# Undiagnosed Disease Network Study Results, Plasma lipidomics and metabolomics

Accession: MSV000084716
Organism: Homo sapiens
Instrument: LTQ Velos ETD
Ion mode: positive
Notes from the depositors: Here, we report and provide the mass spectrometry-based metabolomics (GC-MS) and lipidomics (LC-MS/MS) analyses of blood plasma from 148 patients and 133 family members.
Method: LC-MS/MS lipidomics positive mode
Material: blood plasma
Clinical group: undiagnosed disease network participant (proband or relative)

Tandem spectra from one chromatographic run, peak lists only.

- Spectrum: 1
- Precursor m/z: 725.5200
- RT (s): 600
mz        int [%]
176.9693  8
221.0276  18
243.1526  5
265.0831  13
272.9380  6
274.3060  6
295.8051  7
309.2079  7
333.6730  10
341.2523  24
353.2402  5
355.6820  24
377.8150  22
385.4420  15
397.1786  7
399.8383  12
421.8688  9
559.5308  5
569.2023  5
590.7606  55
591.3912  16
640.2410  13
641.3479  10
663.5504  5
672.8013  14
673.5599  8
695.1069  23
707.6259  8
708.4759  11
709.0988  6
717.0696  100

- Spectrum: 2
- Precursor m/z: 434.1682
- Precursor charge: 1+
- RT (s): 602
mz        int [%]
236.9983  28
385.0143  100
416.9165  25

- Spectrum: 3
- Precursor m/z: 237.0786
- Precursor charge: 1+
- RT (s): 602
mz        int [%]
97.0806   7
104.0292  100
105.1217  34
121.0285  7
122.9876  33
127.0817  7
138.9860  7
166.0762  8
172.0889  23
173.1026  20
179.2038  27
187.1783  19
195.1830  5
201.1936  8
209.2529  8
219.2314  65
220.2162  15

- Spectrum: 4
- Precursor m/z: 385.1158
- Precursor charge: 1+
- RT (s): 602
mz        int [%]
146.0923  7
149.0448  11
163.0604  100
181.0710  17
237.0792  5
281.0510  25
297.0457  4
299.0615  15

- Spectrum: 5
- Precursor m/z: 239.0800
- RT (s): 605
mz        int [%]
83.0813   15
89.1217   21
110.0197  5
113.1259  6
127.1347  4
129.1576  7
132.9022  37
135.1264  5
137.1351  12
153.0960  9
158.9743  6
165.0554  6
176.0280  11
177.1612  5
177.9969  7
178.9110  5
181.1462  21
194.8604  12
196.9787  10
198.1442  6
221.1643  100
222.0676  4

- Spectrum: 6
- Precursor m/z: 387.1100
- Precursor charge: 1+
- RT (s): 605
mz        int [%]
149.0446  10
151.0415  5
163.0603  100
164.0600  14
165.0569  49
181.0709  18
183.0674  9
239.0757  4
281.0509  8
282.0512  4
283.0481  28
299.0409  5
300.0622  4
301.0591  18
387.1130  6

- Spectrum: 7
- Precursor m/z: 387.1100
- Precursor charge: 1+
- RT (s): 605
mz        int [%]
163.0050  100
164.0316  30
165.0351  66
181.0231  4
183.0539  4
283.0193  5

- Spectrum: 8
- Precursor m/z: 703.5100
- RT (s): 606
mz        int [%]
176.9731  8
221.1869  7
265.0790  5
333.7570  6
341.3208  8
377.8555  9
385.3097  10
553.6480  4
560.0682  5
568.9115  37
651.1041  10
673.0309  13
685.6760  9
686.5526  15
694.9930  100

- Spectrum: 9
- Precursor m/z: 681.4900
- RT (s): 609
mz        int [%]
177.0389  5
221.0504  6
333.8277  4
341.2971  7
355.7856  10
377.6710  7
385.2055  7
538.0662  4
546.8653  30
628.8307  5
650.8251  8
664.3846  6
673.0072  100

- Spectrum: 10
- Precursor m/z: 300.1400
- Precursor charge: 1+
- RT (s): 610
mz        int [%]
130.0862  6
150.1381  16
195.2518  8
212.2289  8
239.9983  34
240.7423  12
244.8113  11
246.1503  7
255.3168  10
258.3197  6
265.0416  17
269.1093  6
272.3363  6
282.1967  54
283.2742  100

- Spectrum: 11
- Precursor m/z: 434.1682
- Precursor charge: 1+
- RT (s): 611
mz        int [%]
237.0587  29
385.0902  100
416.9765  24

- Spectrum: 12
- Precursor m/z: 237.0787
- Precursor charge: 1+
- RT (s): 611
mz        int [%]
83.0069   4
104.0795  17
109.1077  10
121.1429  7
123.0104  18
125.1365  5
135.1410  6
153.0719  4
159.0453  11
160.9695  6
172.1351  9
173.0986  8
177.1761  8
179.0557  20
181.0729  8
193.2224  9
219.0502  100
220.1288  6
227.0164  4

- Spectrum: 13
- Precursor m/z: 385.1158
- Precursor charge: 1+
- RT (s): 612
mz        int [%]
149.0447  10
163.0603  100
181.0709  17
237.0791  4
281.0509  27
297.0453  5
299.0611  16
385.1179  4

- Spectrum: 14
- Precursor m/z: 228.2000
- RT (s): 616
mz        int [%]
175.0874  40
193.0969  98
210.2311  20
211.1296  100

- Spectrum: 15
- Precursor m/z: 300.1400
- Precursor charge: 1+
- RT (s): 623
mz        int [%]
80.0623   30
90.0880   8
123.0554  22
125.1588  6
146.1678  4
153.1705  7
165.0145  8
169.0880  4
170.0693  5
171.0968  5
199.1049  8
214.8523  10
217.1872  6
226.0685  5
236.0055  4
240.0878  45
240.8502  8
242.9082  5
245.1756  17
255.2620  5
259.0992  9
264.3045  6
272.2196  10
282.2956  100
283.1916  64

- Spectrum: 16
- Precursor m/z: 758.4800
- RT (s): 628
mz        int [%]
149.0446  5
184.0730  100
219.1748  4
281.0508  14
299.0608  9
341.0150  5
355.0688  7
357.1462  5
415.0362  6
575.4269  93
699.4185  71
699.9106  10
702.3837  5

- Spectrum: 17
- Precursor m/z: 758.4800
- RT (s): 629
mz        int [%]
184.0192  8
281.0223  5
479.2313  8
502.9810  8
575.4184  6
673.4243  5
699.3069  100
700.0150  16
700.9682  6
702.2607  9
740.5696  12
741.5859  5
758.4787  22

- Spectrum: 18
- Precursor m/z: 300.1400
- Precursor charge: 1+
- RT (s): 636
mz        int [%]
104.1409  12
122.9495  10
164.1838  8
173.1906  9
174.0100  6
180.9806  18
210.9608  9
222.9582  19
238.0963  4
239.1950  7
239.9793  25
242.0416  4
245.0595  20
264.0562  9
265.1498  47
282.1988  52
283.1086  100

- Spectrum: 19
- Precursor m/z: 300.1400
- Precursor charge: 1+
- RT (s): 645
mz        int [%]
97.0954   17
123.1654  20
124.0576  4
136.0985  12
152.0157  10
154.0605  12
169.1524  14
183.0719  11
208.1741  11
212.1842  7
226.1812  13
236.2703  4
239.0254  5
247.1005  11
254.1389  10
255.1117  5
258.0979  5
264.1381  4
268.2657  9
270.1269  5
281.1405  7
282.2164  100
283.2910  81

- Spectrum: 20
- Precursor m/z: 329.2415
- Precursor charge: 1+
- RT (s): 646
mz        int [%]
123.0336  9
125.0284  5
136.9956  18
137.8638  9
145.1559  16
155.1458  11
165.0360  6
171.2004  5
175.0779  5
180.9291  15
182.9942  30
186.0247  14
187.1160  14
189.0976  6
191.0229  7
196.9737  40
206.0978  6
211.1058  7
213.0830  7
238.9788  7
251.0226  20
253.0206  29
255.0577  63
258.2079  10
265.0988  5
267.2345  6
268.1935  100
269.1936  24
270.2045  10
273.0814  6
277.2078  8
283.2113  35
284.1803  8
310.3864  8
311.1768  85
312.1991  39

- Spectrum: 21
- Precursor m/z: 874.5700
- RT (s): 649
mz        int [%]
297.1979  10
390.2177  10
416.1955  9
456.2919  10
547.5700  12
575.1895  17
579.1968  14
595.5289  10
652.0069  9
670.6091  10
704.4232  16
710.3752  15
713.2575  11
752.4436  9
754.6866  10
758.3907  12
760.4334  9
772.4662  12
776.7838  18
782.8643  9
788.6979  14
789.4061  71
790.2274  19
800.5598  9
812.8275  12
814.4027  18
815.6342  25
816.7128  25
820.4750  11
826.0256  15
828.8267  11
837.3140  9
838.5200  16
839.4287  11
856.2743  100
857.3955  39

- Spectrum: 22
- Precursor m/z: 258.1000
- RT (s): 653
mz        int [%]
106.0844  5
111.0398  10
112.1132  5
123.9305  5
154.8532  4
165.0669  5
168.1198  17
184.2129  4
197.1064  4
198.1165  15
214.2548  6
215.2051  10
216.1383  6
222.0679  6
223.0777  10
230.2647  5
231.2883  5
240.1349  57
241.0360  100

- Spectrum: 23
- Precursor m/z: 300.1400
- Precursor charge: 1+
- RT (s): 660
mz        int [%]
112.1027  8
121.0393  8
137.0635  11
139.0462  13
141.1698  5
141.9418  6
143.9805  6
147.0078  9
156.0818  10
163.0746  5
168.0814  18
184.1821  18
194.1542  6
195.1043  7
200.2438  7
212.0652  8
218.8687  6
224.9796  10
238.2698  8
240.9738  19
242.2753  6
245.0793  24
254.0853  15
264.0009  6
265.2137  19
281.9977  76
283.1255  100
283.9867  10

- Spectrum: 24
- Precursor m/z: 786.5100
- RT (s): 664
mz        int [%]
184.0422  68
219.1911  14
350.2114  66
427.2508  11
453.5071  10
476.9969  17
480.2359  13
481.5080  16
568.3499  100
596.3720  19
616.3168  15
624.4391  9
631.5842  17
643.1901  18
650.4243  20
651.2935  15
655.2657  10
656.5381  15
666.0390  14
688.7731  26
699.5009  17
701.2163  81
702.1813  48
713.3252  19
726.5236  36
727.5618  29
728.4988  22
733.5642  10
742.4191  13
743.5074  15
750.7075  12
751.5479  17
752.4975  13
767.8269  39
768.8481  52
769.7017  41

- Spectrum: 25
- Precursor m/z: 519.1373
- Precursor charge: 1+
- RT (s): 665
mz        int [%]
147.0655  11
149.0447  57
167.0552  7
221.0838  16
223.0626  7
281.0509  100
299.0614  64
326.9641  19
341.0184  14
344.9773  25
359.0254  8
415.0373  20

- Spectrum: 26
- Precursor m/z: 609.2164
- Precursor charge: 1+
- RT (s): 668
mz        int [%]
139.1076  7
355.2154  8
363.2445  11
393.3063  11
403.2097  10
417.3234  7
437.3499  6
458.2393  8
465.0833  6
467.1920  7
473.9113  9
476.3838  6
491.7400  14
493.3568  10
505.4018  11
508.1594  13
515.4860  7
523.9341  17
525.0787  11
527.2883  11
535.3340  20
548.8942  24
549.6399  9
551.4116  31
552.6208  8
553.3635  17
555.4172  9
556.4534  6
563.2979  21
573.5065  15
577.3173  18
580.8359  9
590.7863  27
591.5994  100
592.4717  29
600.3950  10

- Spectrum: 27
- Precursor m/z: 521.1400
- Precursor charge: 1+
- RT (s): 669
mz        int [%]
281.1062  22
282.0424  13
283.0193  23
299.0184  4
301.0591  7
502.5529  4
503.3275  7
504.1355  10
505.0538  100

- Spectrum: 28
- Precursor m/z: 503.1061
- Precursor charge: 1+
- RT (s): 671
mz        int [%]
147.0655  35
149.0448  98
167.0556  9
221.0843  27
239.0951  7
281.0511  100
299.0616  61
326.9656  31
341.0176  27
344.9763  35
359.0281  15
415.0366  56

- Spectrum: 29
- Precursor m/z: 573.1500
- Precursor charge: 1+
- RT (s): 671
mz        int [%]
457.3597  1
554.3406  1
573.1465  100

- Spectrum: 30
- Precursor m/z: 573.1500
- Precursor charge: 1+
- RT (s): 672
mz        int [%]
275.1944  6
293.1529  19
295.2000  16
321.1351  30
351.1686  6
371.2307  10
373.2058  8
374.1089  15
374.9886  10
376.1391  6
400.9952  10
421.2839  7
431.4119  6
443.1739  7
449.2838  8
451.3052  13
457.4370  24
459.3220  6
477.4412  13
485.4070  10
488.1875  12
498.2732  9
512.3369  8
513.3370  19
515.3878  15
523.2361  12
524.0553  57
529.2979  22
531.3539  8
537.4167  17
541.3563  10
554.3829  33
555.3523  100
556.3381  26
563.9716  78
565.2001  11

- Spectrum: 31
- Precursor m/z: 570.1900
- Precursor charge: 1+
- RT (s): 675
mz        int [%]
224.1985  4
265.1561  4
338.2339  11
339.2664  32
340.2340  7
371.0277  17
372.1840  8
373.0984  33
429.4475  5
430.2581  6
431.2398  8
476.4013  7
477.3217  71
478.3336  45
520.4564  11
521.1561  100
551.4479  11
552.3875  20
553.3381  22

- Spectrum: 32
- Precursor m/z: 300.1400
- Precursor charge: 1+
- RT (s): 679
mz        int [%]
83.0359   5
105.9924  7
116.1311  4
123.9871  6
139.0302  6
140.9470  13
154.9167  5
158.8469  8
167.0008  9
169.1064  12
204.1815  16
208.9420  8
209.8329  8
212.1641  7
221.0852  12
223.0269  5
226.0698  12
239.9437  11
241.0086  26
243.0815  9
252.2579  13
254.1891  19
264.1353  13
265.0834  7
272.0869  10
272.9016  5
277.7469  10
282.1549  100
283.1240  76

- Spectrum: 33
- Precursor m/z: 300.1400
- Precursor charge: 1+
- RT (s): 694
mz        int [%]
97.0222   10
106.0970  23
109.1389  5
114.0683  23
136.0212  5
157.0788  7
164.9707  5
184.1962  5
202.0525  18
227.2137  4
238.2685  4
241.3016  9
245.1942  18
256.8942  14
265.2399  15
272.1809  12
282.3190  63
283.2570  100
284.3464  7

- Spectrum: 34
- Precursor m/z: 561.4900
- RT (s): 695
mz        int [%]
293.2110  5
307.1919  6
321.2365  5
391.3594  5
405.3698  11
417.3112  10
419.3200  15
431.3197  13
433.3603  8
435.2841  7
445.4354  9
449.2775  16
463.3165  13
477.3273  8
525.4127  35
542.4136  7
543.4122  100

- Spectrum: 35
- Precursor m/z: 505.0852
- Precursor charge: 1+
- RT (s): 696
mz        int [%]
469.4442  7
486.4529  12
487.3959  30
488.9604  100
496.8234  45

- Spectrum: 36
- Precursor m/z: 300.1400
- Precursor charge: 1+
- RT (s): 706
mz        int [%]
299.3136  16
300.0446  1
300.0601  1
300.1442  100
300.2159  1
300.2476  1
300.3128  2

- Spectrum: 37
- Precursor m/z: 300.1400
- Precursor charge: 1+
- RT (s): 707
mz        int [%]
111.0831  7
137.0219  5
151.0195  7
165.1339  2
169.1742  5
194.1072  5
211.1204  2
225.7859  4
227.1529  9
240.1150  14
240.9014  8
242.1592  9
245.2688  3
264.2121  7
268.2557  7
272.3313  2
281.3191  4
282.3028  42
283.1892  33
300.1429  100

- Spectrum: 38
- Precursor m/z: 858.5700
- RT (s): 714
mz        int [%]
365.1816  4
516.4910  8
582.6932  4
598.6434  6
639.9271  4
648.3401  5
656.4497  5
700.3884  4
722.5227  7
742.6946  5
746.3927  10
761.4529  9
764.9642  5
768.8202  5
773.2234  30
773.9883  5
797.0936  6
798.7800  8
799.4496  6
801.5801  19
802.5176  100
814.6299  4
820.7711  9
823.7256  4
836.0472  6
840.6028  16
841.5144  15

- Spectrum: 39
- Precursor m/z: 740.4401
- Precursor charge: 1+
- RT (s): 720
mz        int [%]
184.0422  9
227.1126  5
309.1154  17
310.1254  8
435.8544  5
478.2427  8
535.0327  5
554.6078  4
604.0562  7
619.3248  15
620.1923  8
621.3248  4
639.3187  6
653.2340  100
654.3559  5
655.2603  31
656.3014  5
658.2512  6
677.0349  6
680.0220  11
680.6371  4
681.3702  9
682.5088  7
696.3265  4
705.3105  15
721.4559  7
722.4037  25
723.4293  38

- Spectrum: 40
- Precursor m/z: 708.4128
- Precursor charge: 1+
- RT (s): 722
mz        int [%]
184.1171  4
185.1096  6
621.2686  100
622.1900  6
623.4651  13
690.5208  8
